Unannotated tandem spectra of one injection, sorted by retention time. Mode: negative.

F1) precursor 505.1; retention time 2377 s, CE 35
Mz = { 459.1, 341.2, 487.4, 343.2 };
I = { 100, 12, 3, 3 };

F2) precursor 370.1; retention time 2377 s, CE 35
Mz = { 324.1, 323.1 };
I = { 100, 30 };

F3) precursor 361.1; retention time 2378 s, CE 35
Mz = { 199.0, 301.1, 271.0, 241.1, 343.1, 223.2, 155.1, 331.2, 161.0 };
I = { 100, 36, 29, 6, 6, 5, 5, 4, 4 };

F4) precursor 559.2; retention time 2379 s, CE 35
Mz = { 361.2, 523.2, 199.1, 462.9, 433.0, 343.0, 522.5, 505.0 };
I = { 100, 20, 8, 7, 5, 4, 4, 4 };

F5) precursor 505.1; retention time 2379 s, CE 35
Mz = { 459.1, 341.3, 458.5, 343.3 };
I = { 100, 16, 7, 4 };

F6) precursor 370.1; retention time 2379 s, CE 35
Mz = { 324.1, 323.2 };
I = { 100, 12 };

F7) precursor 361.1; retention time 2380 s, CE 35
Mz = { 199.1, 301.2, 271.1, 343.1, 155.1, 241.1, 223.2, 270.5, 161.0 };
I = { 100, 34, 29, 8, 6, 5, 4, 4, 3 };

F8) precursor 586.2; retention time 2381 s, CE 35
Mz = { 361.2, 523.0, 199.1, 342.9, 432.9, 463.0, 271.1 };
I = { 100, 13, 11, 9, 7, 7, 6 };

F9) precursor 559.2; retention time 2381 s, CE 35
Mz = { 361.2, 523.0, 432.9, 462.9, 199.1, 343.1, 469.2, 505.3, 513.2, 439.1, 451.1, 397.3, 515.3 };
I = { 100, 36, 12, 11, 8, 8, 6, 6, 6, 4, 4, 3, 3 };

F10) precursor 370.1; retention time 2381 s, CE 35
Mz = { 324.1, 323.2 };
I = { 100, 27 };

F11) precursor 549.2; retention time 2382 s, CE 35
Mz = { 503.1, 387.2, 459.3, 531.5, 489.3, 471.3, 369.3, 191.2, 505.1, 371.3, 294.5, 507.6, 225.3, 530.8, 283.4, 179.1, 341.1, 297.3, 313.4, 449.6, 483.4, 540.6, 475.0, 511.3, 263.3, 265.4, 301.4, 290.2 };
I = { 100, 49, 48, 31, 25, 18, 18, 16, 15, 10, 10, 9, 9, 8, 7, 7, 6, 5, 5, 5, 5, 4, 4, 4, 4, 3, 3, 3 };

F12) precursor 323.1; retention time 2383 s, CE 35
Mz = { 161.0, 233.0, 305.2, 113.0, 101.0, 277.1, 179.0, 143.0, 221.1, 203.0, 119.0, 275.1, 235.1, 263.1, 125.0, 130.9, 167.0, 215.0, 293.2, 129.0, 250.9, 279.2 };
I = { 100, 79, 35, 27, 24, 21, 20, 19, 18, 11, 7, 7, 7, 6, 5, 5, 5, 5, 4, 4, 3, 3 };

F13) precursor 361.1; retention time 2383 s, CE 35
Mz = { 199.1, 271.1, 301.2, 223.0, 343.1, 155.1, 241.1, 161.0, 331.2 };
I = { 100, 35, 33, 6, 6, 6, 5, 3, 3 };

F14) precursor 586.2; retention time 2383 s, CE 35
Mz = { 361.2, 199.1, 433.0, 523.1, 462.8, 301.1, 271.1 };
I = { 100, 13, 10, 10, 6, 6, 3 };

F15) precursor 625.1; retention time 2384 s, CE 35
Mz = { 300.1, 301.1, 445.2, 463.1, 505.2, 271.1, 283.2, 355.3, 255.1, 343.2, 299.1, 273.2, 325.2, 367.2, 607.3, 409.2 };
I = { 100, 85, 52, 30, 19, 16, 13, 12, 11, 8, 8, 7, 6, 5, 5, 4 };

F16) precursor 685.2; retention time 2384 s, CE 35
Mz = { 523.3, 343.2, 625.3, 595.2, 667.1, 361.3, 463.1, 199.1, 565.3, 505.3, 607.2, 403.3, 667.7, 433.3 };
I = { 100, 47, 45, 25, 22, 14, 14, 13, 8, 7, 5, 4, 4, 4 };

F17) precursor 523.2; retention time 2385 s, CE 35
Mz = { 361.2, 505.2, 463.3, 433.2, 199.2, 343.3, 403.4 };
I = { 100, 19, 15, 9, 8, 5, 4 };

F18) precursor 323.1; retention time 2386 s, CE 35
Mz = { 161.0, 233.1, 112.9, 305.2, 143.0, 101.0, 221.0, 277.1, 203.1, 178.9, 124.9, 263.0, 235.1, 130.9, 118.9, 275.3, 149.0, 159.0, 245.1, 293.3, 215.1, 139.0, 155.1 };
I = { 100, 97, 38, 30, 26, 23, 20, 20, 13, 13, 8, 7, 7, 7, 6, 6, 5, 4, 4, 4, 4, 3, 3 };

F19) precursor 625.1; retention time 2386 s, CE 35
Mz = { 300.0, 301.1, 445.3, 463.2, 505.2, 271.1, 283.1, 343.2, 355.1, 255.1, 325.1, 427.2, 409.3, 273.1, 367.2, 607.3, 179.0 };
I = { 100, 86, 48, 33, 23, 19, 12, 9, 8, 8, 7, 6, 6, 5, 4, 3, 3 };

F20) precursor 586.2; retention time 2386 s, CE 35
Mz = { 361.1, 199.0, 523.0, 462.9, 343.0, 505.1, 433.2, 301.1, 271.1, 403.1, 568.2 };
I = { 100, 29, 17, 9, 6, 6, 6, 4, 4, 4, 4 };

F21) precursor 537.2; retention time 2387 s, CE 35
Mz = { 447.1, 489.2, 477.1, 417.0, 519.2, 375.3, 327.1, 507.4, 195.0, 493.1, 244.4, 357.2, 419.2, 369.4, 341.4, 429.1, 441.5, 360.0, 351.0, 386.9, 431.3, 411.3 };
I = { 100, 96, 57, 45, 29, 23, 21, 14, 14, 13, 11, 8, 7, 7, 5, 5, 4, 4, 3, 3, 3, 3 };

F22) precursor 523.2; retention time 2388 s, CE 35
Mz = { 361.2, 463.3, 433.3, 505.3, 343.4, 199.1 };
I = { 100, 16, 15, 14, 5, 5 };

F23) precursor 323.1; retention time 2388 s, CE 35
Mz = { 161.0, 233.1, 305.1, 112.9, 143.0, 221.0, 101.0, 277.2, 179.0, 203.1, 235.1, 263.0, 125.0, 275.2, 293.2, 130.9, 155.1, 167.1, 118.9, 279.0, 215.1 };
I = { 100, 79, 41, 32, 23, 21, 19, 18, 17, 9, 8, 7, 6, 6, 6, 6, 5, 5, 4, 4, 3 };

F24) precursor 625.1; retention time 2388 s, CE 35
Mz = { 300.1, 301.1, 445.1, 505.2, 463.3, 271.2, 283.1, 299.3, 355.1, 255.1, 343.1, 325.1, 427.2, 607.3, 179.0, 409.1, 273.1 };
I = { 100, 76, 45, 21, 19, 17, 11, 11, 9, 9, 8, 6, 4, 3, 3, 3, 3 };

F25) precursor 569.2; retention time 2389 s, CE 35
Mz = { 409.4, 553.2, 391.4, 552.6, 509.8, 408.3, 541.3, 527.3, 551.2, 455.0, 523.2, 397.2, 535.4, 481.3, 345.3, 550.5, 314.0, 529.7, 346.1, 511.6, 401.3, 301.6, 495.2, 491.5, 303.2, 223.4, 433.2, 243.4, 499.1, 530.5, 333.6, 503.3, 219.2, 178.0, 429.4, 493.3 };
I = { 100, 67, 33, 30, 29, 28, 27, 23, 22, 20, 19, 17, 15, 15, 15, 14, 14, 14, 13, 12, 11, 10, 9, 9, 9, 9, 8, 8, 8, 7, 7, 7, 7, 6, 6, 6 };

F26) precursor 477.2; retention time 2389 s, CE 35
Mz = { 297.2, 431.1, 417.0, 459.3, 296.6, 327.2, 279.2, 381.2, 387.4, 375.0 };
I = { 100, 13, 11, 7, 7, 6, 5, 4, 3, 3 };

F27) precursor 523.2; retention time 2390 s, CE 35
Mz = { 361.3, 463.3, 433.2, 505.3, 403.4, 479.3, 199.1, 501.7 };
I = { 100, 26, 15, 8, 8, 4, 4, 3 };

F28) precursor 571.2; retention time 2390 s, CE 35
Mz = { 527.2, 415.2, 365.0, 553.3, 408.2, 554.3, 256.4, 391.4, 346.4, 511.0, 341.5, 344.8, 455.5, 409.5, 331.2, 543.1, 234.9, 551.2, 418.4, 460.8, 319.5, 501.3, 562.8, 529.6, 412.5, 317.3, 393.4, 510.2, 463.2, 525.5, 513.6, 451.1, 509.5, 417.2, 343.5, 328.4 };
I = { 100, 75, 73, 70, 50, 45, 35, 34, 31, 28, 27, 26, 25, 23, 21, 20, 19, 18, 17, 17, 17, 17, 16, 16, 16, 16, 15, 14, 14, 13, 13, 13, 13, 13, 13, 12 };

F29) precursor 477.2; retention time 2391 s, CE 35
Mz = { 297.1, 431.2, 416.9, 315.1, 458.6, 433.2, 387.0, 441.2, 357.2, 457.2, 459.3, 201.0, 369.0, 454.9, 157.0 };
I = { 100, 30, 14, 9, 8, 8, 6, 6, 4, 4, 4, 4, 4, 4, 3 };

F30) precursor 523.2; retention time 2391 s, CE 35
Mz = { 362.3, 361.3, 464.2, 434.3, 344.3, 506.2, 404.4, 343.3, 463.1, 480.4, 304.1, 433.3, 488.1, 505.3, 235.5, 416.3, 317.4 };
I = { 100, 52, 48, 42, 29, 12, 9, 8, 7, 7, 6, 6, 5, 4, 3, 3, 3 };

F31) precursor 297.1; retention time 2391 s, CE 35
Mz = { 253.2, 235.2, 177.2, 153.1, 157.0, 279.2, 167.1, 251.1, 165.1, 179.0, 113.0, 163.1, 111.0, 217.2, 195.0, 197.1, 96.9, 149.1 };
I = { 100, 28, 23, 19, 18, 13, 13, 10, 9, 8, 8, 7, 5, 4, 4, 3, 3, 3 };

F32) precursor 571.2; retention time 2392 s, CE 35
Mz = { 541.3, 553.4, 409.4, 527.2, 393.4, 290.1, 229.2, 551.6, 490.2, 511.5, 247.3, 371.4, 523.5, 301.3, 410.3, 365.1, 482.4, 543.4, 335.5, 508.4, 475.5, 207.2, 509.2, 529.3, 442.5, 191.4, 464.9, 554.3, 526.2, 492.2, 375.1, 451.0, 509.8, 481.3, 417.3, 496.8 };
I = { 100, 86, 85, 70, 68, 63, 55, 55, 53, 50, 47, 45, 43, 42, 40, 36, 36, 36, 33, 32, 31, 28, 28, 26, 22, 22, 21, 21, 20, 19, 17, 16, 15, 15, 13, 13 };

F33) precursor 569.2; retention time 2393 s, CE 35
Mz = { 549.3, 407.4, 550.8, 523.1, 525.3, 347.1, 433.3, 389.4, 526.5, 339.2, 509.3, 521.4, 343.4, 388.2, 421.1, 308.2, 317.0, 386.9, 245.1, 359.2, 479.0, 551.5, 469.6, 387.6, 489.0, 495.2, 268.8, 548.3, 533.6, 377.1, 313.3, 276.0, 361.2, 473.2, 544.4, 449.1 };
I = { 100, 66, 24, 18, 14, 13, 13, 9, 9, 8, 8, 8, 7, 7, 7, 7, 7, 7, 6, 6, 6, 6, 5, 5, 5, 5, 4, 4, 4, 4, 4, 4, 4, 3, 3, 3 };

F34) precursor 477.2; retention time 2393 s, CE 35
Mz = { 297.1, 459.3, 431.1, 417.2, 157.0, 441.1, 315.2, 416.2, 235.1, 349.0 };
I = { 100, 8, 7, 7, 7, 4, 4, 3, 3, 3 };

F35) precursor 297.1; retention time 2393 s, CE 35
Mz = { 253.1, 235.2, 279.1, 153.0, 177.0, 157.0, 167.0, 251.2, 163.0, 165.1, 112.9, 217.0, 195.2, 223.1, 179.1, 111.1, 137.1, 97.0 };
I = { 100, 28, 21, 21, 19, 16, 16, 11, 8, 7, 5, 5, 5, 4, 4, 4, 3, 3 };

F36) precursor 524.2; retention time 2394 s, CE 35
Mz = { 362.3, 361.2, 434.4, 464.3, 505.6, 506.5, 433.4, 404.3, 403.7, 463.2, 344.3, 501.9, 343.6, 507.4, 200.3, 199.3 };
I = { 100, 64, 22, 21, 16, 14, 14, 13, 12, 8, 8, 8, 6, 6, 4, 4 };

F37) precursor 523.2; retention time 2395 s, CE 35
Mz = { 363.2, 465.2, 435.3, 507.3, 361.3, 345.3, 405.3, 201.1, 434.7 };
I = { 100, 17, 15, 8, 7, 6, 5, 4, 3 };

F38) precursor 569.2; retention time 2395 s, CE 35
Mz = { 549.4, 407.3, 389.2, 227.0, 537.1, 479.0, 343.3, 449.1, 502.4, 569.3, 319.0, 352.5, 547.2, 509.2, 313.3, 551.3, 271.0, 463.2, 539.2, 353.3, 425.3, 373.4, 525.1, 329.1, 314.9, 489.3, 508.4, 409.5, 303.1, 459.2, 257.7 };
I = { 100, 60, 18, 15, 12, 10, 10, 9, 8, 8, 7, 6, 6, 6, 6, 6, 5, 5, 5, 5, 5, 5, 5, 4, 4, 4, 4, 4, 3, 3, 3 };

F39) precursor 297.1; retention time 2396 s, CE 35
Mz = { 253.2, 235.1, 153.1, 177.1, 167.1, 157.0, 279.1, 251.1, 165.1, 195.0, 163.1, 217.1, 111.0, 179.1, 149.1 };
I = { 100, 20, 19, 18, 16, 15, 12, 7, 7, 4, 4, 4, 4, 3, 3 };

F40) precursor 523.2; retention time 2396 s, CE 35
Mz = { 362.2, 361.2, 464.4, 434.4, 505.9, 482.6, 404.4, 433.3, 403.3, 463.0, 470.5, 480.1, 398.7, 344.2, 219.0, 416.1 };
I = { 100, 46, 38, 21, 7, 7, 6, 6, 5, 5, 5, 4, 4, 3, 3, 3 };

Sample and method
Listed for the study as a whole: food metagenome, blank sample
Instrument: LTQ-FT (Thermo Fisher Scientific)
Sample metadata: food: Honey; organism: food metagenome
Title: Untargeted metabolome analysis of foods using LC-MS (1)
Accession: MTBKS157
